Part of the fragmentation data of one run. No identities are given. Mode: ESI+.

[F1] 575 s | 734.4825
{"msms": [[74.0970, 100], [183.1623, 62], [185.1594, 49], [219.7996, 17], [147.1851, 14], [635.2845, 6], [315.7100, 6], [319.2556, 6], [385.3206, 5], [421.9876, 5], [202.0678, 5]]}

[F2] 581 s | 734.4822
{"msms": [[74.0970, 100], [185.1590, 40], [183.1625, 40], [218.2520, 25], [147.1856, 11], [472.4621, 6], [424.0694, 6], [450.5146, 5], [403.4586, 5]]}

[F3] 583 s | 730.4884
{"msms": [[74.0970, 100], [183.1623, 86], [185.1597, 12], [147.1859, 11], [605.4211, 6], [650.4475, 4], [292.2278, 4], [403.2912, 4], [303.3366, 3], [55.0679, 2], [51.0674, 2], [272.0724, 2], [94.8817, 2]]}

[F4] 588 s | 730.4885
{"msms": [[74.0971, 100], [183.1625, 87], [147.1856, 16], [185.1602, 14], [222.1028, 7], [650.4510, 5], [605.4272, 5], [292.2286, 5], [403.2908, 3], [537.1826, 3], [264.9089, 3], [56.9657, 2]]}

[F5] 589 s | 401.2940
{"msms": [[74.0970, 100], [343.1312, 43], [80.9483, 12], [183.1625, 8], [222.2578, 4], [57.0706, 3], [147.1854, 3], [384.1604, 2], [95.0862, 2]]}

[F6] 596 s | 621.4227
{"msms": [[74.0970, 100], [183.1624, 57], [185.1599, 17], [147.1858, 9], [621.4178, 7], [303.3098, 5], [95.9763, 3]]}

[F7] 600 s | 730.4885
{"msms": [[74.0970, 100], [183.1624, 72], [217.1447, 20], [185.1590, 18], [147.1859, 12], [650.4471, 10], [303.3417, 6], [605.4244, 6], [292.2310, 5], [303.3072, 4], [334.0242, 3], [165.9953, 3], [662.5283, 3], [356.9910, 3], [193.9542, 3]]}

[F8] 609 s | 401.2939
{"msms": [[74.0970, 100], [343.1311, 52], [217.1344, 16], [183.1631, 13], [80.9482, 12], [303.3223, 5], [57.0706, 4], [147.1859, 4], [81.0701, 3], [79.0290, 3], [95.9569, 3], [113.1525, 3], [136.0805, 3]]}

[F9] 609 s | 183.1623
{"msms": [[74.0970, 100], [113.9639, 13], [118.9676, 11], [57.0707, 9], [131.9746, 6], [72.9379, 4], [81.0704, 4], [137.0025, 4], [95.0862, 3], [155.0855, 3], [155.9754, 3], [159.9697, 3], [158.8988, 3], [109.1012, 3], [67.0550, 2], [58.9202, 2], [130.9454, 2]]}

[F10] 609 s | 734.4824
{"msms": [[74.0970, 100], [183.1621, 51], [185.1594, 48], [220.8576, 12], [220.8790, 11], [147.1852, 10], [157.0298, 5]]}

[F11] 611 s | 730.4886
{"msms": [[74.0970, 100], [183.1624, 80], [185.1598, 14], [147.1853, 14], [218.1403, 7], [292.2282, 5], [218.1656, 4], [303.3246, 3], [605.4145, 3], [552.0968, 2], [119.0159, 2], [650.4674, 2], [294.2240, 2], [171.0114, 2], [84.9231, 2]]}

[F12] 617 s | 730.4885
{"msms": [[74.0971, 100], [183.1624, 79], [185.1590, 18], [147.1862, 13], [292.2293, 4], [605.4280, 3], [401.2928, 3], [258.1309, 2], [303.3201, 2], [306.9257, 2]]}

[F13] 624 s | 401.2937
{"msms": [[74.0971, 100], [183.1622, 13], [343.1306, 11], [343.2206, 11], [218.1174, 10], [147.1854, 5], [80.9482, 4], [57.0705, 3], [114.0914, 3], [121.0869, 2]]}

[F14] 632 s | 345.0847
{"msms": [[345.0849, 100], [218.2691, 12], [330.0615, 5], [223.1116, 4], [69.0703, 3], [54.0479, 3]]}

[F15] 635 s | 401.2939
{"msms": [[74.0970, 100], [343.2211, 12], [183.1622, 11], [343.1337, 6], [57.0706, 4], [147.1857, 3], [114.0910, 2], [303.3317, 2], [80.9484, 2], [343.1803, 2], [242.1756, 2], [341.2081, 2], [193.0292, 2], [121.1015, 1], [235.7731, 1], [303.8153, 1], [292.2294, 1]]}

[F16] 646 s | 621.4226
{"msms": [[74.0970, 100], [183.1624, 55], [185.1591, 12], [147.1857, 10]]}

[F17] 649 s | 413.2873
{"msms": [[216.8809, 100], [322.2492, 86], [340.2591, 67], [303.3309, 48], [74.0969, 39], [216.9064, 30], [209.1651, 29], [344.7191, 21], [80.1132, 19], [70.9111, 17], [64.9061, 17], [77.9794, 15]]}

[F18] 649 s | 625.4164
{"msms": [[74.0970, 100], [185.1595, 31], [183.1620, 19], [217.0500, 15], [147.1853, 7], [303.3268, 4], [171.0129, 4], [75.1003, 3], [57.0706, 2], [336.7371, 2], [83.9708, 2], [392.3593, 2], [361.3224, 2], [189.2229, 2]]}

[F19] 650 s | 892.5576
{"msms": [[183.1623, 100], [74.0970, 79], [401.2947, 22], [147.1857, 15], [185.1591, 13], [403.2893, 11], [292.2287, 10], [294.2281, 2], [462.8639, 2], [281.0531, 2], [446.1214, 2], [290.7552, 2], [128.0636, 2], [635.1260, 2]]}

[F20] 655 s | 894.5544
{"msms": [[183.1624, 100], [74.0970, 91], [185.1593, 34], [403.2909, 23], [147.1859, 18], [401.2936, 15], [292.2281, 8], [217.2732, 6], [294.2245, 5], [405.2883, 4], [217.2466, 3], [303.3464, 2], [184.1654, 2], [75.1003, 1], [194.1059, 1], [255.2693, 1], [365.0467, 1]]}

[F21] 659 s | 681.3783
{"msms": [[74.0970, 100], [132.0552, 36], [134.0522, 19], [205.1441, 8], [217.8906, 7], [183.1625, 7], [241.1204, 5], [75.1003, 5], [185.1591, 4], [96.0787, 4], [243.1165, 3], [147.1852, 3], [207.1420, 3], [352.1815, 2], [194.1180, 2], [57.0704, 2], [99.9500, 2], [640.4755, 2], [367.9462, 1], [194.8980, 1], [280.8699, 1], [58.9185, 1]]}

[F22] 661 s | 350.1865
{"msms": [[74.0971, 100], [132.0552, 80], [96.0788, 19], [92.9801, 4], [54.9107, 4]]}

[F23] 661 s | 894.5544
{"msms": [[183.1623, 100], [74.0970, 84], [185.1593, 31], [403.2912, 27], [401.2946, 16], [147.1852, 13], [292.2278, 7], [294.2258, 7], [220.1602, 5], [405.2885, 5], [184.1655, 2], [344.0150, 2], [345.9927, 2]]}

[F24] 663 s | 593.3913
{"msms": [[74.0971, 100], [183.1623, 50], [185.1593, 12], [147.1852, 10], [219.9602, 8], [310.3104, 7], [303.3267, 3], [520.3206, 3], [223.0087, 3], [57.0705, 3], [112.8822, 3], [184.9251, 3]]}

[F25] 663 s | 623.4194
{"msms": [[74.0970, 100], [183.1623, 40], [185.1593, 25], [147.1856, 10], [217.7816, 2], [75.1004, 2], [57.0706, 1], [184.1660, 1]]}

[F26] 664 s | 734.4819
{"msms": [[74.0971, 100], [185.1594, 52], [183.1624, 51], [147.1856, 14], [217.1182, 7], [142.1596, 5], [294.2238, 4], [184.1659, 3], [75.1004, 3], [296.2238, 2], [186.1626, 2], [57.0708, 2], [405.2879, 2], [292.2285, 2], [303.3438, 1], [303.3099, 1], [519.9891, 1], [403.2888, 1], [75.0934, 1]]}

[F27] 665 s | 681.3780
{"msms": [[74.0970, 100], [132.0552, 30], [134.0522, 14], [217.8822, 6], [183.1622, 6], [75.1001, 5], [205.1439, 5], [96.0788, 4], [57.0706, 4], [241.1208, 3], [243.1180, 3], [352.1868, 3], [207.1413, 2], [185.1590, 2], [147.1855, 2], [303.3411, 2], [539.3442, 1], [354.1830, 1], [58.0316, 1]]}

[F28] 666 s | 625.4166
{"msms": [[74.0970, 100], [185.1592, 37], [183.1625, 23], [147.1860, 10], [303.3142, 4], [75.1004, 3], [171.0144, 3], [57.0707, 2], [69.9198, 2], [184.1658, 2], [303.3491, 2], [466.1106, 2], [176.7839, 1]]}

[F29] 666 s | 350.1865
{"msms": [[74.0970, 100], [132.0553, 59], [96.0789, 14], [57.0708, 5], [189.8088, 4], [168.8737, 4], [201.8060, 3]]}

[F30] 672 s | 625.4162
{"msms": [[74.0970, 100], [185.1594, 37], [183.1624, 29], [147.1856, 11], [171.0150, 3], [303.3393, 3], [108.9673, 2]]}

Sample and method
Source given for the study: environmental samples
Instrument: Q Exactive HF
Preparation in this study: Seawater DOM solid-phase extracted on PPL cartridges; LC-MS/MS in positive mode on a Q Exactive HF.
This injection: setting: incubation experiment E3; extract: PPL solid-phase extraction; method: LC-MS/MS positive mode, Q Exactive HF; material: seawater dissolved organic matter
Title: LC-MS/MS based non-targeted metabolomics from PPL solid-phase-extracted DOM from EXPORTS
